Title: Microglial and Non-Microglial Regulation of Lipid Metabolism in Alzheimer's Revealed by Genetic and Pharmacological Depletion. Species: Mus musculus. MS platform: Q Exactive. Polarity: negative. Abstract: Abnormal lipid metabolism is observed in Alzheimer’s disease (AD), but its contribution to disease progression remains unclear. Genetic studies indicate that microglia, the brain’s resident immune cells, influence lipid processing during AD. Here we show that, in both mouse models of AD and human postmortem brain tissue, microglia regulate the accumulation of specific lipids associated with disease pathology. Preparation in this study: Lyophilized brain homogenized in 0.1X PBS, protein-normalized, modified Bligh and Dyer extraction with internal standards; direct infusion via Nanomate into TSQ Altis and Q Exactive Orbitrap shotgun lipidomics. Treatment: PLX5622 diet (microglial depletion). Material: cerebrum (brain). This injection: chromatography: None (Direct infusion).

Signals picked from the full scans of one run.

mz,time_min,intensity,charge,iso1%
803.516,2.17,1.6e4,-,-
845.644,2.17,1.4e4,-,-
792.356,2.17,1.3e4,-,-
572.307,2.18,5.5e5,1,31
748.473,2.18,2.2e5,1,40
628.369,2.18,1.9e5,1,38
982.840,2.18,1.7e5,-,-
602.317,2.18,1.3e5,1,32
658.380,2.18,1.0e5,-,-
673.392,2.18,9.5e4,-,-
643.381,2.18,6.2e4,-,-
738.502,2.18,4.3e4,-,-
857.466,2.18,4.0e4,-,-
703.402,2.18,3.9e4,-,-
809.515,2.18,3.2e4,-,-
751.503,2.18,2.3e4,-,-
907.531,2.18,1.7e4,-,-
892.643,2.18,1.5e4,-,-
683.499,2.18,1.4e4,-,-
784.503,2.19,2.4e4,-,-
714.369,2.19,1.7e4,-,-
766.568,2.19,1.5e4,-,-
631.505,2.19,1.4e4,-,-
766.435,2.19,1.3e4,-,-
720.953,2.19,1.3e4,-,-
572.307,2.22,4.4e5,1,28
748.473,2.22,1.7e5,1,39
982.840,2.22,1.6e5,-,-
628.369,2.22,1.6e5,1,33
602.317,2.22,9.6e4,1,39
658.380,2.22,7.5e4,-,-
727.373,2.22,7.2e4,-,-
673.392,2.22,7.1e4,1,46
916.849,2.22,7.0e4,-,-
737.492,2.22,4.9e4,-,-
681.441,2.22,4.8e4,-,-
834.580,2.22,4.8e4,-,-
643.381,2.22,4.4e4,-,-
703.402,2.22,3.9e4,-,-
564.342,2.22,3.8e4,-,-
757.383,2.22,3.6e4,-,-
857.465,2.22,3.5e4,-,-
817.577,2.22,3.3e4,-,-
724.483,2.22,3.2e4,-,-
759.463,2.22,3.2e4,-,-
948.838,2.22,3.0e4,-,-
827.453,2.22,2.8e4,-,-
808.568,2.22,2.7e4,-,-
684.539,2.22,2.7e4,-,-
587.319,2.22,2.6e4,-,-
724.430,2.22,2.5e4,-,-
776.507,2.22,2.1e4,-,-
632.328,2.22,1.8e4,-,-
759.977,2.22,1.5e4,-,-
856.568,2.22,1.4e4,-,-
908.922,2.22,1.3e4,-,-
776.558,2.23,2.1e4,-,-
563.118,2.25,2.1e4,-,-
827.517,2.29,2.7e4,-,-
828.509,2.29,2.2e4,1,44
971.765,2.31,2.0e4,-,-
572.307,2.33,3.6e5,1,28
628.369,2.33,1.3e5,1,38
982.840,2.33,1.3e5,-,-
916.849,2.33,7.0e4,-,-
658.380,2.33,5.8e4,-,-
857.465,2.33,3.3e4,-,-
572.307,2.37,6.3e5,1,31
748.474,2.37,2.9e5,1,36
628.369,2.37,2.2e5,1,35
982.840,2.37,1.9e5,-,-
673.392,2.37,1.4e5,1,29
602.317,2.37,1.3e5,1,30
756.380,2.37,1.2e5,1,36
658.380,2.37,1.0e5,-,-
916.849,2.37,1.0e5,-,-
834.580,2.37,8.8e4,1,48
643.381,2.37,6.4e4,-,-
564.342,2.37,5.4e4,-,-
857.466,2.37,4.8e4,-,-
703.403,2.37,4.7e4,-,-
738.504,2.37,4.3e4,-,-
776.506,2.37,3.8e4,-,-
724.483,2.37,3.6e4,-,-
808.568,2.37,3.5e4,-,-
684.539,2.37,3.2e4,-,-
728.376,2.37,2.7e4,-,-
834.485,2.37,2.6e4,-,-
776.558,2.37,2.2e4,-,-
771.390,2.37,2.2e4,-,-
678.402,2.37,2.2e4,-,-
713.993,2.37,2.1e4,-,-
843.592,2.37,2.0e4,-,-
794.567,2.37,1.8e4,-,-
678.463,2.37,1.8e4,-,-
850.548,2.37,1.6e4,-,-
855.498,2.37,1.6e4,-,-
713.492,2.37,1.5e4,-,-
875.926,2.37,1.4e4,-,-
664.425,2.37,1.4e4,-,-
748.474,2.44,1.5e5,1,34
628.369,2.44,1.1e5,1,35
982.841,2.44,8.9e4,-,-
573.310,2.44,8.3e4,-,-
839.561,2.44,8.1e4,-,-
673.392,2.44,5.8e4,-,-
916.849,2.44,5.3e4,-,-
658.380,2.44,4.4e4,-,-
816.573,2.44,4.0e4,-,-
879.498,2.44,3.2e4,-,-
757.383,2.44,2.8e4,-,-
643.382,2.44,2.7e4,-,-
759.464,2.44,2.5e4,-,-
748.986,2.44,2.5e4,-,-
703.403,2.44,2.4e4,-,-
835.585,2.44,2.1e4,-,-
887.608,2.44,1.9e4,-,-
808.568,2.44,1.8e4,-,-
587.319,2.44,1.7e4,-,-
623.526,2.44,1.3e4,-,-
761.993,2.45,2.5e4,-,-
714.369,2.49,1.4e4,-,-
792.527,2.55,1.5e4,-,-
580.278,2.56,1.9e4,-,-
695.260,2.56,1.8e4,-,-
812.540,2.56,1.5e4,1,57
776.557,2.56,1.5e4,-,-
821.563,2.59,1.3e4,-,-
766.435,2.73,1.3e4,-,-
740.171,2.73,1.3e4,-,-
692.529,2.74,1.9e4,-,-
929.756,2.74,1.4e4,-,-
949.504,2.78,1.8e4,-,-
776.557,2.86,2.3e4,-,-
763.350,2.86,1.7e4,-,-
977.784,2.87,2.6e4,-,-
725.450,2.87,1.6e4,-,-
659.536,2.87,1.5e4,-,-
959.785,2.87,1.5e4,-,-
776.554,3.02,1.4e4,-,-
958.789,3.03,3.2e4,-,-
748.525,3.25,4.1e4,-,-
776.557,3.25,1.7e4,-,-
835.622,3.25,1.6e4,-,-
776.557,3.62,1.5e4,-,-
949.504,3.65,1.7e4,-,-
784.502,3.65,1.3e4,1,50
979.514,3.66,1.7e4,-,-
776.556,3.73,1.6e4,-,-
